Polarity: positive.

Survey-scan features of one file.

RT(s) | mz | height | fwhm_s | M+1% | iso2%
780 | 748.433 | 3.7e1 | 4 | - | -
780 | 719.359 | 3.5e1 | 4 | 83 | -
780 | 748.416 | 4.4e1 | 5 | - | -
780 | 1031.365 | 2.5e1 | 4 | - | -
781 | 903.468 | 6.3e1 | 3 | - | -
781 | 926.416 | 5.4e1 | 5 | - | -
781 | 855.503 | 4.7e1 | 4 | 56 | -
781 | 464.712 | 3.8e1 | 4 | - | -
781 | 649.382 | 2.2e1 | 3 | - | -
781 | 466.715 | 7.1e1 | 4 | 57 | -
781 | 926.428 | 6.4e1 | 5 | 80 | 44
781 | 829.440 | 4.3e1 | 5 | 76 | -
781 | 273.077 | 3.2e1 | 5 | - | -
781 | 977.414 | 2.6e1 | 4 | - | -
781 | 633.389 | 2.6e1 | 5 | - | -
781 | 1030.378 | 2.0e1 | 4 | - | -
782 | 588.362 | 7.5e1 | 4 | 39 | -
782 | 622.366 | 4.7e1 | 4 | - | -
782 | 464.718 | 2.7e1 | 4 | - | -
784 | 113.964 | 2.6e1 | 22 | - | -
784 | 139.989 | 6.7e1 | 7 | - | -
784 | 243.883 | 2.5e1 | 6 | - | -
785 | 158.960 | 2.8e1 | 12 | - | -
786 | 184.986 | 5.1e1 | 21 | - | -
786 | 747.417 | 7.7e1 | 5 | - | -
786 | 545.380 | 7.5e1 | 4 | - | -
786 | 748.435 | 3.6e1 | 3 | - | -
787 | 901.470 | 9.1e1 | 3 | 88 | -
787 | 271.190 | 7.1e1 | 4 | 21 | -
787 | 335.149 | 5.1e1 | 3 | - | -
787 | 812.457 | 5.1e1 | 6 | - | -
787 | 875.520 | 4.7e1 | 4 | - | -
787 | 927.419 | 3.6e1 | 4 | - | -
787 | 271.085 | 2.9e1 | 3 | - | -
787 | 1029.384 | 2.6e1 | 6 | - | -
787 | 742.469 | 2.5e1 | 3 | - | -
787 | 667.391 | 2.4e1 | 3 | - | -
787 | 464.214 | 6.6e1 | 4 | - | -
787 | 903.460 | 5.3e1 | 3 | - | -
787 | 929.432 | 3.8e1 | 3 | - | -
